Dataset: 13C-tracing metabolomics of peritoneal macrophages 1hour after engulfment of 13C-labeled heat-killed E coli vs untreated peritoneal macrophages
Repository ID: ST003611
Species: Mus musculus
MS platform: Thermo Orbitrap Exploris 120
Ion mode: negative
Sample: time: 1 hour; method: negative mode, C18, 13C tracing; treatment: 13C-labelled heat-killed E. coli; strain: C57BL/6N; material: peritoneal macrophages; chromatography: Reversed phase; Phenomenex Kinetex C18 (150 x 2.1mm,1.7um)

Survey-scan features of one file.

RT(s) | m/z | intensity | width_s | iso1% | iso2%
117 | 455.229 | 3.2e5 | 12 | - | -
117 | 423.115 | 2.2e5 | 1 | - | -
117 | 543.281 | 2.2e5 | 7 | - | -
117 | 261.985 | 1.3e5 | 1 | - | -
117 | 277.145 | 8.6e5 | 2 | - | -
117 | 543.445 | 6.4e5 | 2 | - | -
117 | 407.187 | 5.2e5 | 3 | - | -
117 | 519.354 | 3.2e5 | 2 | - | -
117 | 709.366 | 3.2e5 | 2 | - | -
117 | 499.255 | 2.6e5 | 13 | - | -
117 | 489.271 | 2.4e5 | 11 | - | -
117 | 93.021 | 1.8e5 | 7 | - | -
117 | 171.066 | 1.7e5 | 2 | - | -
117 | 441.253 | 9.8e5 | 2 | 23 | -
117 | 165.056 | 4.6e5 | 2 | - | -
117 | 441.213 | 3.2e5 | 13 | - | -
117 | 624.315 | 3.1e5 | 1 | - | -
117 | 485.239 | 2.7e5 | 12 | - | -
117 | 152.035 | 2.4e5 | 2 | - | -
117 | 469.244 | 2.3e5 | 9 | - | -
117 | 309.171 | 2.2e5 | 4 | - | -
117 | 394.175 | 2.1e5 | 3 | - | -
117 | 509.289 | 1.7e5 | 1 | - | -
117 | 269.212 | 1.4e5 | 2 | - | -
118 | 485.279 | 5.7e5 | 2 | - | -
118 | 375.257 | 4.6e5 | 3 | - | -
118 | 665.392 | 4.2e5 | 1 | - | -
118 | 373.223 | 3.9e5 | 9 | - | -
118 | 427.234 | 3.7e5 | 13 | - | -
118 | 573.329 | 3.2e5 | 2 | - | -
118 | 275.186 | 2.7e5 | 2 | - | -
118 | 307.155 | 2.7e5 | 2 | - | -
118 | 100.934 | 2.7e5 | 22 | - | -
118 | 411.203 | 2.6e5 | 12 | - | -
118 | 529.303 | 2.6e5 | 6 | - | -
118 | 461.276 | 2.2e5 | 14 | - | -
118 | 404.201 | 1.9e5 | 3 | - | -
118 | 401.218 | 7.6e5 | 11 | 24 | -
118 | 415.234 | 7.3e5 | 8 | 31 | -
118 | 457.244 | 4.6e5 | 9 | - | -
118 | 295.086 | 2.3e5 | 14 | - | -
118 | 193.062 | 2.2e5 | 2 | - | -
118 | 483.224 | 1.7e5 | 6 | - | -
118 | 405.250 | 1.6e5 | 8 | - | -
118 | 840.575 | 1.2e5 | 1 | - | -
118 | 580.362 | 6.1e5 | 2 | 31 | -
118 | 383.208 | 2.7e5 | 13 | - | -
118 | 566.346 | 2.4e5 | 2 | - | -
118 | 723.382 | 1.8e5 | 1 | - | -
118 | 679.407 | 4.5e5 | 1 | - | -
118 | 877.371 | 3.9e5 | 2 | 45 | -
118 | 599.321 | 2.5e5 | 1 | - | -
118 | 367.231 | 2.2e5 | 2 | - | -
118 | 403.270 | 2.1e5 | 9 | - | -
118 | 84.800 | 1.9e5 | 1 | - | -
118 | 221.155 | 1.9e5 | 2 | - | -
118 | 231.160 | 1.6e5 | 4 | - | -
118 | 173.082 | 1.4e5 | 23 | - | -
118 | 435.224 | 1.1e5 | 2 | - | -
119 | 313.202 | 4.8e5 | 3 | - | -
119 | 236.105 | 2.8e5 | 2 | - | -
119 | 747.473 | 2.6e5 | 2 | - | -
119 | 411.240 | 2.2e5 | 8 | - | -
119 | 557.297 | 1.6e5 | 6 | - | -
119 | 363.166 | 1.5e5 | 2 | - | -
119 | 388.206 | 1.5e5 | 4 | - | -
119 | 497.239 | 1.5e5 | 3 | - | -
119 | 519.281 | 1.3e5 | 2 | - | -
119 | 270.208 | 5.3e5 | 2 | - | -
119 | 284.223 | 4.4e5 | 2 | - | -
119 | 208.062 | 3.5e5 | 2 | - | -
119 | 360.175 | 2.0e5 | 2 | - | -
119 | 589.323 | 1.2e5 | 1 | - | -
119 | 269.176 | 7.8e5 | 5 | - | -
119 | 381.247 | 2.6e5 | 1 | - | -
119 | 529.266 | 2.2e5 | 13 | - | -
119 | 483.260 | 2.1e5 | 10 | - | -
119 | 323.187 | 1.6e5 | 3 | - | -
119 | 231.087 | 1.5e5 | 6 | - | -
120 | 387.287 | 8.5e5 | 2 | - | -
120 | 387.239 | 4.5e5 | 7 | - | -
120 | 166.051 | 4.0e5 | 1 | - | -
120 | 418.215 | 3.0e5 | 2 | - | -
120 | 297.047 | 3.0e5 | 2 | - | -
120 | 291.160 | 2.8e5 | 2 | - | -
120 | 267.160 | 2.6e5 | 10 | - | -
120 | 629.354 | 1.6e5 | 1 | - | -
120 | 395.208 | 1.6e5 | 4 | - | -
120 | 505.266 | 1.5e5 | 4 | - | -
120 | 375.277 | 1.5e5 | 3 | - | -
120 | 71.014 | 1.5e5 | 2 | - | -
120 | 187.061 | 1.5e5 | 4 | - | -
120 | 664.347 | 1.4e5 | 2 | - | -
120 | 390.276 | 1.3e5 | 2 | - | -
120 | 353.216 | 8.4e5 | 3 | 28 | -
120 | 345.192 | 8.1e5 | 5 | 22 | -
120 | 405.213 | 7.8e5 | 2 | - | -
120 | 391.197 | 5.0e5 | 2 | - | -
120 | 431.265 | 2.1e5 | 17 | - | -
120 | 541.266 | 1.1e5 | 2 | - | -
120 | 425.258 | 6.5e5 | 1 | - | -
120 | 389.218 | 4.1e5 | 16 | - | -
120 | 321.211 | 4.0e5 | 2 | - | -
120 | 155.108 | 2.8e5 | 7 | - | -
120 | 513.271 | 2.0e5 | 11 | - | -
120 | 93.001 | 1.7e5 | 11 | - | -
120 | 461.311 | 1.5e5 | 2 | - | -
120 | 448.168 | 1.3e5 | 3 | - | -
120 | 571.313 | 3.4e5 | 3 | - | -
120 | 217.181 | 3.1e5 | 1 | - | -
120 | 215.051 | 3.0e5 | 3 | - | -
120 | 314.242 | 1.7e5 | 2 | - | -
120 | 689.496 | 1.4e5 | 5 | - | -
120 | 497.168 | 1.2e5 | 1 | - | -
120 | 533.370 | 1.2e5 | 2 | - | -
121 | 489.279 | 4.4e5 | 2 | - | -
121 | 375.239 | 3.7e5 | 2 | - | -
121 | 473.275 | 2.2e5 | 8 | - | -
121 | 331.213 | 2.1e5 | 8 | - | -
121 | 87.045 | 1.2e5 | 4 | - | -
121 | 608.321 | 4.2e5 | 3 | - | -
121 | 361.223 | 2.9e5 | 4 | - | -
121 | 513.308 | 2.2e5 | 12 | - | -
121 | 412.172 | 1.9e5 | 2 | - | -
121 | 399.239 | 4.4e5 | 11 | - | -
121 | 459.260 | 3.9e5 | 13 | - | -
121 | 385.223 | 3.4e5 | 15 | - | -
121 | 503.286 | 2.8e5 | 11 | - | -
121 | 401.255 | 2.6e5 | 10 | - | -
121 | 289.166 | 1.2e5 | 4 | - | -
121 | 211.127 | 6.7e5 | 7 | - | -
121 | 237.150 | 4.8e5 | 2 | - | -
121 | 327.218 | 4.7e5 | 9 | 26 | -
121 | 389.292 | 4.5e5 | 5 | - | -
121 | 281.176 | 4.5e5 | 2 | - | -
121 | 776.544 | 3.6e5 | 15 | - | -
121 | 499.291 | 2.5e5 | 10 | - | -
121 | 371.226 | 2.5e5 | 15 | - | -
121 | 439.234 | 2.0e5 | 5 | - | -
121 | 453.250 | 1.9e5 | 4 | - | -
121 | 477.271 | 1.7e5 | 4 | - | -
121 | 419.265 | 1.4e5 | 3 | - | -
122 | 804.576 | 7.9e5 | 27 | - | -
122 | 299.186 | 7.8e5 | 3 | - | -
122 | 790.560 | 7.7e5 | 27 | - | -
122 | 473.403 | 6.9e5 | 2 | 35 | -
122 | 285.171 | 5.8e5 | 13 | - | -
122 | 747.566 | 5.5e5 | 14 | 53 | -
122 | 225.150 | 4.1e5 | 3 | - | -
122 | 315.218 | 3.5e5 | 4 | - | -
122 | 327.254 | 3.3e5 | 2 | - | -
122 | 732.482 | 2.5e5 | 11 | - | -
122 | 803.564 | 2.1e5 | 11 | - | -
122 | 449.312 | 2.1e5 | 2 | - | -
122 | 515.323 | 2.0e5 | 10 | - | -
122 | 439.272 | 1.7e5 | 2 | - | -
122 | 430.182 | 1.7e5 | 9 | - | -
122 | 559.313 | 1.5e5 | 8 | - | -
122 | 497.240 | 1.2e5 | 2 | - | -
122 | 271.192 | 9.8e5 | 2 | 25 | -
122 | 224.028 | 6.1e5 | 2 | - | -
122 | 347.208 | 4.0e5 | 2 | - | -
122 | 375.277 | 2.7e5 | 3 | - | -
122 | 848.629 | 2.4e5 | 5 | - | -
122 | 527.286 | 1.9e5 | 6 | - | -
122 | 573.292 | 1.8e5 | 5 | - | -
122 | 319.177 | 1.6e5 | 6 | - | -
122 | 261.985 | 1.5e5 | 5 | - | -
122 | 245.176 | 1.4e5 | 1 | - | -
122 | 503.163 | 1.4e5 | 2 | - | -
122 | 275.223 | 1.6e5 | 2 | - | -
122 | 377.300 | 7.3e5 | 5 | - | -
122 | 357.123 | 6.3e5 | 9 | - | -
122 | 501.271 | 3.4e5 | 14 | - | -
122 | 413.255 | 3.1e5 | 12 | - | -
122 | 437.268 | 2.7e5 | 3 | - | -
122 | 409.262 | 1.7e5 | 3 | - | -
122 | 212.075 | 1.5e5 | 1 | - | -
123 | 191.071 | 9.8e5 | 2 | - | -
123 | 585.328 | 7.2e5 | 2 | 39 | -
123 | 443.196 | 6.4e5 | 11 | - | -
123 | 311.117 | 3.5e5 | 9 | - | -
123 | 443.265 | 3.2e5 | 7 | - | -
123 | 389.237 | 2.2e5 | 18 | - | -
123 | 515.286 | 2.0e5 | 14 | - | -
123 | 447.260 | 2.0e5 | 7 | - | -
123 | 774.528 | 1.8e5 | 6 | - | -
123 | 459.296 | 1.6e5 | 7 | - | -
123 | 794.547 | 1.4e5 | 3 | - | -
123 | 443.142 | 7.1e5 | 13 | 25 | -
123 | 816.576 | 6.6e5 | 23 | - | -
123 | 371.138 | 5.8e5 | 11 | - | -
123 | 357.228 | 5.5e5 | 6 | - | -
123 | 163.076 | 4.4e5 | 2 | - | -
123 | 97.328 | 3.1e5 | 4 | - | -
123 | 778.560 | 2.7e5 | 7 | - | -
123 | 946.011 | 2.4e5 | 5 | - | -
123 | 353.234 | 2.1e5 | 4 | - | -
123 | 112.052 | 1.9e5 | 24 | - | -
123 | 517.302 | 1.6e5 | 8 | - | -
